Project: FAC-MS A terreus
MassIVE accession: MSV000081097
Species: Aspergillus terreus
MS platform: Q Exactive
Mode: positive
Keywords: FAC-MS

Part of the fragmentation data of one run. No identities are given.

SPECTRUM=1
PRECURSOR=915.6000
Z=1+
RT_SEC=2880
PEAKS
391.2612 = 999
469.2938 = 796
347.2706 = 231
351.2687 = 180
352.2709 = 106
369.2787 = 104
370.2823 = 103
451.2823 = 82
392.2654 = 70
353.2756 = 68
371.2840 = 64
323.2733 = 60
470.2978 = 56
354.2788 = 47
324.2769 = 45
372.2894 = 44
81.0707 = 37

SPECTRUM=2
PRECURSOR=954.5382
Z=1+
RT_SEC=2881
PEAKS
435.1451 = 999
367.0813 = 365
423.1447 = 350
371.1026 = 224
323.0915 = 195
383.1027 = 148
391.1540 = 138
439.1661 = 112
351.2677 = 103
372.1065 = 94
436.1479 = 91
369.2782 = 85
69.0708 = 72
355.1081 = 71
507.2276 = 68
438.1579 = 66
323.2729 = 65
384.1065 = 57
491.2070 = 51
451.1671 = 46
379.1542 = 43
424.1491 = 41
335.0915 = 41

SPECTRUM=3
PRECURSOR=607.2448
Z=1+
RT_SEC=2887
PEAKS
467.1252 = 999
391.1084 = 876
496.1642 = 766
433.1561 = 759
455.1247 = 657
379.1082 = 654
523.1867 = 588
421.1552 = 586
423.0983 = 557
420.1479 = 489
365.0915 = 402
392.1151 = 296
428.1009 = 293
405.1595 = 286
415.1452 = 282
447.1709 = 270
497.1701 = 245
441.1083 = 240
387.1506 = 222
491.1613 = 214
363.1124 = 208
481.1749 = 203
69.0708 = 201
509.1361 = 185
434.1610 = 176
397.0833 = 161
468.1295 = 159
407.1040 = 154
184.1126 = 151
182.0969 = 147
497.1356 = 144
378.0997 = 144
440.1021 = 142
405.1253 = 139
390.1004 = 137
397.1195 = 136

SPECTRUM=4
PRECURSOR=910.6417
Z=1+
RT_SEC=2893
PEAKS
369.2790 = 999
351.2682 = 864
323.2736 = 341
370.2825 = 91
81.0707 = 83
352.2720 = 67
313.2164 = 56
287.2012 = 54
175.1122 = 47
309.2221 = 46
295.2063 = 46
149.1329 = 40
135.1172 = 40
137.1328 = 39
333.2576 = 39
215.1799 = 37
107.0861 = 31

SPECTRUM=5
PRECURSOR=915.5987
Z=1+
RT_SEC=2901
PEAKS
391.2611 = 999
469.2937 = 850
369.2788 = 781
347.2708 = 255
370.2822 = 253
351.2682 = 246
352.2716 = 118
451.2831 = 98
371.2857 = 96
392.2640 = 84
353.2742 = 73
464.3376 = 72
323.2726 = 67
470.2960 = 55
372.2885 = 43
81.0707 = 38
324.2760 = 34
910.6385 = 32
375.3054 = 31
325.2807 = 31
911.6443 = 31
354.2779 = 30

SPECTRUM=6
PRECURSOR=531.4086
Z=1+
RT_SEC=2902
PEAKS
105.0011 = 999
73.0293 = 183
57.0708 = 112
71.0864 = 102
85.1020 = 77
69.0708 = 74
97.0654 = 58
323.2742 = 44
83.0862 = 42
77.0063 = 41
123.0809 = 40
95.0862 = 40
97.1018 = 39
109.1018 = 33
351.2675 = 33
120.0450 = 30

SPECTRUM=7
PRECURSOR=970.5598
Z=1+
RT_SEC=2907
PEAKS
371.1028 = 999
383.1029 = 830
439.1661 = 542
507.2286 = 437
438.1585 = 369
355.1074 = 276
451.1665 = 275
421.1556 = 133
423.1708 = 115
372.1062 = 109
395.1028 = 109
69.0707 = 101
433.1556 = 89
384.1056 = 82
370.0953 = 81
465.1840 = 74
327.1129 = 70
343.1078 = 54
382.0946 = 54
351.2685 = 53
452.1692 = 51
508.2329 = 50
420.1487 = 49
395.1761 = 48
397.1197 = 45
367.1074 = 44
440.1700 = 43
489.2178 = 40

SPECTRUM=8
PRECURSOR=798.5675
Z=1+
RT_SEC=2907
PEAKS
184.0737 = 999
351.2682 = 157
323.2733 = 110
369.2791 = 81
352.2714 = 63
86.0972 = 51
185.0771 = 46
324.2767 = 40
370.2822 = 35

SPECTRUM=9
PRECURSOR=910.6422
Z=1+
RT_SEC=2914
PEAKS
369.2784 = 999
351.2679 = 861
323.2733 = 341
370.2819 = 99
81.0706 = 92
352.2715 = 91
313.2162 = 65
287.2007 = 55
175.1121 = 54
295.2058 = 53
309.2213 = 47
333.2574 = 44
149.1327 = 43
137.1327 = 43
215.1798 = 38
135.1170 = 35
324.2767 = 35
123.1171 = 34
95.0861 = 34
107.0860 = 32
147.1170 = 32
175.1484 = 31

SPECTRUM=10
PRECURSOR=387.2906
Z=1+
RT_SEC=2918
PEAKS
323.2737 = 999
351.2682 = 638
369.2793 = 617
169.0610 = 613
81.0706 = 609
341.2841 = 558
95.0862 = 554
187.1484 = 534
149.1327 = 483
123.1172 = 431
135.1171 = 407
147.1171 = 396
109.1017 = 392
107.0861 = 324
161.1327 = 312
137.1328 = 296
298.1187 = 280
93.0706 = 277
121.1016 = 269
145.1014 = 250
353.1741 = 249
281.1161 = 246
175.1485 = 245
159.1172 = 240
105.0705 = 230
119.0860 = 218
175.1118 = 217
173.1328 = 214
97.0655 = 206
133.1016 = 198
189.1639 = 191
59.0613 = 188
123.0809 = 185
199.1485 = 183
163.1482 = 181
201.1641 = 167

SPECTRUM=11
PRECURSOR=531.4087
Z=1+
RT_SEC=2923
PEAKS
105.0010 = 999
73.0292 = 170
57.0708 = 125
71.0863 = 99
69.0707 = 82
85.1020 = 57
97.0655 = 55
77.0063 = 53
97.1019 = 43
95.0862 = 40
81.0706 = 38
83.0864 = 38
59.0613 = 34
351.2682 = 34
123.0809 = 31

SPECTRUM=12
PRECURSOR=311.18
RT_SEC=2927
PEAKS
105.0705 = 999
91.0549 = 276
205.1016 = 160
193.1017 = 109
233.1329 = 69
219.1173 = 68
106.0738 = 61
167.0859 = 60
207.1172 = 42
181.1015 = 33
143.0859 = 30

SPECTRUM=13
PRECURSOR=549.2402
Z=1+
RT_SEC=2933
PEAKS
371.1029 = 999
383.1031 = 382
355.1078 = 263
439.1662 = 190
372.1063 = 125
438.1586 = 118
327.1129 = 93
69.0707 = 91
370.0950 = 69
421.1551 = 68
343.1078 = 63
384.1062 = 50
507.2305 = 47
397.1192 = 35
451.1654 = 34
395.1027 = 30

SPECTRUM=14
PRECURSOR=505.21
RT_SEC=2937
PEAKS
175.1120 = 999
437.1502 = 114
208.0761 = 112
419.1404 = 106
176.1153 = 98
436.1425 = 85
69.0708 = 80
234.0918 = 72
393.1240 = 63
381.0869 = 57
391.1432 = 48
97.0653 = 47
505.2133 = 40
449.1501 = 39
182.0968 = 39
170.0605 = 36
365.1277 = 35
420.1439 = 31
373.1343 = 31
157.1014 = 30
341.0925 = 30

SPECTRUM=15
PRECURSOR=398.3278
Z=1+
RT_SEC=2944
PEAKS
105.0341 = 999
249.0662 = 209
120.0448 = 118
353.0923 = 83
121.0653 = 72
106.0374 = 49
199.0733 = 44
89.0604 = 43
380.1030 = 41
95.0497 = 40
250.0692 = 38
95.0862 = 38
165.0914 = 34
123.0809 = 33
381.0869 = 32

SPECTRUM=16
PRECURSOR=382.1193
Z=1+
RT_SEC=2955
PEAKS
105.0340 = 999
249.0661 = 802
134.0603 = 373
382.1188 = 273
364.1079 = 113
250.0697 = 70
338.1286 = 45
106.0373 = 33
95.0497 = 32

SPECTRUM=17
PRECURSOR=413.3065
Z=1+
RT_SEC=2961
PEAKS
335.2735 = 999
353.2841 = 498
95.0862 = 259
81.0707 = 217
147.1172 = 184
133.1016 = 170
336.2769 = 166
279.2114 = 162
311.2737 = 158
241.1956 = 155
325.2893 = 150
157.1016 = 150
159.1172 = 147
201.1642 = 146
175.1486 = 140
109.1018 = 138
123.1173 = 138
145.1015 = 137
131.0859 = 131
251.1799 = 130
105.0705 = 129
135.1172 = 121
177.1642 = 117
271.2424 = 117
253.1955 = 113
107.0862 = 112
121.1017 = 111
119.0860 = 109
93.0706 = 107
149.1329 = 106
149.0965 = 103
183.1173 = 98
203.1800 = 97
173.1329 = 97
227.1797 = 96
189.1642 = 91

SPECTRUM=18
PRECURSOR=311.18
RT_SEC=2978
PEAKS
105.0705 = 999
91.0550 = 271
205.1017 = 151
193.1017 = 99
233.1330 = 73
219.1174 = 65
167.0859 = 60
106.0739 = 42
207.1173 = 40
143.0860 = 38
181.1015 = 38

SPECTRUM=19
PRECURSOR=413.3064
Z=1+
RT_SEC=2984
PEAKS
335.2733 = 999
105.0341 = 647
353.2844 = 460
95.0863 = 425
81.0707 = 317
109.1018 = 300
147.1172 = 257
69.0707 = 254
157.1016 = 252
121.1016 = 249
133.1015 = 243
159.1173 = 228
201.1641 = 225
107.0863 = 222
123.1173 = 203
121.0652 = 197
145.1014 = 197
279.2115 = 195
175.1485 = 192
123.0809 = 190
105.0704 = 189
149.1329 = 183
135.1169 = 179
59.0613 = 168
241.1953 = 168
93.0706 = 166
336.2773 = 160
131.0860 = 154
97.0654 = 151
119.0863 = 150
161.1325 = 145
115.0758 = 145
173.1330 = 145
137.1329 = 138
325.2898 = 138
211.1487 = 136

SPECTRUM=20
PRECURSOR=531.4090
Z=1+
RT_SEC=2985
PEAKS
105.0011 = 999
198.1281 = 170
73.0292 = 161
57.0708 = 127
71.0864 = 102
85.1019 = 70
69.0707 = 58
97.1019 = 50
123.0809 = 48
97.0655 = 43
111.1173 = 33
83.0864 = 30

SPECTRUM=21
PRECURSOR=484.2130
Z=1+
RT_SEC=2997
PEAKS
348.0863 = 999
320.0918 = 206
349.0898 = 127
69.0707 = 114
330.0756 = 79
231.0293 = 56
72.0815 = 55
360.0860 = 46
81.0705 = 46
332.0916 = 35
86.0970 = 31

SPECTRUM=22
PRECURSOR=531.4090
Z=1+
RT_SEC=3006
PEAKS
105.0010 = 999
198.1281 = 250
73.0292 = 202
57.0708 = 135
71.0864 = 121
85.1019 = 75
69.0707 = 68
97.1018 = 53
77.0064 = 49
123.0808 = 46
97.0654 = 38
83.0862 = 37

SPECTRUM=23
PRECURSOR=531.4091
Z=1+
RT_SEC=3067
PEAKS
105.0010 = 999
73.0292 = 169
57.0708 = 123
71.0863 = 99
85.1019 = 85
69.0707 = 75
97.1019 = 55
77.0063 = 50
97.0654 = 41
83.0862 = 34

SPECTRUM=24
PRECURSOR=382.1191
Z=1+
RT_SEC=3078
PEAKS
105.0340 = 999
249.0661 = 852
134.0603 = 385
382.1188 = 264
364.1081 = 109
250.0697 = 75
338.1287 = 49
106.0374 = 37

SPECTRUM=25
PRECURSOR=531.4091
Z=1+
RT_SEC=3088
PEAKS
105.0009 = 999
73.0292 = 168
57.0708 = 151
71.0863 = 118
85.1018 = 67
69.0707 = 66
77.0063 = 46
97.1017 = 44
97.0653 = 39
111.1174 = 32
123.0809 = 30

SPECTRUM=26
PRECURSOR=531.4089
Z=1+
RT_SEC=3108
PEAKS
105.0010 = 999
73.0292 = 173
57.0708 = 122
71.0863 = 106
85.1019 = 80
69.0707 = 78
77.0063 = 62
97.1019 = 59
83.0863 = 45
97.0655 = 32
111.1174 = 31

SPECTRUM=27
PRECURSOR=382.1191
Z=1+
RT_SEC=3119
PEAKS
105.0340 = 999
249.0662 = 880
134.0603 = 393
382.1189 = 264
364.1080 = 112
250.0697 = 68
338.1285 = 41
106.0374 = 33
95.0498 = 33

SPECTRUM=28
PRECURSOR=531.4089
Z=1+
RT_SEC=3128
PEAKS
105.0010 = 999
73.0292 = 167
71.0863 = 131
57.0708 = 105
85.1019 = 72
69.0707 = 69
97.1018 = 62
77.0063 = 51
83.0862 = 38
111.1173 = 34
58.9959 = 30
123.0808 = 30

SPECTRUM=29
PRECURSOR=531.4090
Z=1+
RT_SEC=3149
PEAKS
105.0010 = 999
73.0292 = 180
57.0708 = 122
71.0863 = 118
85.1019 = 69
97.1018 = 65
69.0707 = 62
77.0063 = 59
83.0862 = 34
59.0613 = 33
111.1173 = 32

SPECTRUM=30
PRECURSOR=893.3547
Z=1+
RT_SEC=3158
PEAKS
447.1814 = 999
391.1183 = 638
448.1848 = 152
379.1185 = 90
217.0864 = 80
392.1211 = 72
431.1500 = 59
215.0709 = 57
243.0655 = 41

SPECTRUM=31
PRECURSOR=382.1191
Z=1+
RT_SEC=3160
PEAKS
105.0341 = 999
249.0662 = 856
134.0603 = 387
382.1190 = 293
364.1080 = 110
250.0699 = 76
338.1290 = 45
106.0374 = 35

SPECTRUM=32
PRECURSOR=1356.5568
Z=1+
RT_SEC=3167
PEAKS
447.1811 = 999
448.1847 = 339
391.1180 = 336
392.1213 = 83

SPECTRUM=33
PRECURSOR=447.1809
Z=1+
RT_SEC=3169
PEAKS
391.1180 = 999
447.1812 = 669
217.0863 = 370
243.0656 = 237
379.1180 = 234
392.1215 = 180
215.0706 = 179
376.0943 = 107
189.0913 = 105
69.0707 = 105
175.0756 = 78
147.0443 = 78
175.1120 = 59
121.0652 = 55
199.0757 = 54
163.0392 = 48
175.0394 = 45
363.1230 = 43
335.1277 = 41
380.1210 = 37
345.1122 = 36
361.1070 = 35
229.0861 = 35
171.0806 = 32

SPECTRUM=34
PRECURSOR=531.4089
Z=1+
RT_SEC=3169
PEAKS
105.0011 = 999
73.0293 = 154
57.0708 = 124
71.0863 = 101
85.1020 = 59
97.1019 = 51
77.0063 = 48
69.0707 = 47
83.0862 = 37
97.0654 = 34
123.0807 = 31
58.9959 = 30

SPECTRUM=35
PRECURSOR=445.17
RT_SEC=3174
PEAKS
431.1501 = 999
215.0706 = 290
243.0657 = 242
201.0551 = 187
227.0342 = 156
69.0708 = 120
361.1796 = 116
197.0600 = 103
175.1122 = 97
375.0867 = 92
333.1847 = 59
187.0757 = 54
95.0862 = 51
389.1023 = 51
109.1018 = 48
119.0496 = 47
445.1659 = 45
123.0808 = 43
83.0863 = 43
377.1019 = 39
361.0702 = 38
81.0707 = 36
363.0872 = 36
202.0995 = 32
59.0613 = 32
245.0453 = 31

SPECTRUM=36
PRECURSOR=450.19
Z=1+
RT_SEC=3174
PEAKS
393.1241 = 999
394.1269 = 256
450.1901 = 237
218.0897 = 217
381.1240 = 217
392.1214 = 200
244.0689 = 167
219.0922 = 129
217.0863 = 126
69.0707 = 121
245.0711 = 118
378.1002 = 89
216.0740 = 85
215.0707 = 73
380.1208 = 60
190.0947 = 59
243.0660 = 57
217.0763 = 56
121.0652 = 54
382.1266 = 53
147.0444 = 51
189.0913 = 50
176.0784 = 46
70.0741 = 46
337.1341 = 46
200.0788 = 44
148.0476 = 43
347.1188 = 41
175.0755 = 38
122.0685 = 36
365.1301 = 35
171.0808 = 35
163.0394 = 34
375.1133 = 33
176.1154 = 32
191.0975 = 31

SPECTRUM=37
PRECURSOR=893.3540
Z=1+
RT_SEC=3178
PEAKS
447.1815 = 999
391.1183 = 611
448.1851 = 115
217.0864 = 81
379.1182 = 80
392.1216 = 61
243.0657 = 50
215.0708 = 42

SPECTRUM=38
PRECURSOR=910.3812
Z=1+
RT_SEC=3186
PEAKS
447.1812 = 999
391.1180 = 404
448.1848 = 119
379.1177 = 43
392.1213 = 39

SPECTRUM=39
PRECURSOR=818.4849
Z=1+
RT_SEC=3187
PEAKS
447.1811 = 999
391.1180 = 397
448.1848 = 109
379.1178 = 35
184.0735 = 32
392.1212 = 31

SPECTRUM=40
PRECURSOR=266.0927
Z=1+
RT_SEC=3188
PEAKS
249.0663 = 999
266.0930 = 381
164.9848 = 110
250.0698 = 70
225.0661 = 62
98.9843 = 55
95.0857 = 48
163.9880 = 43
81.0701 = 39
109.1012 = 32
123.0803 = 31
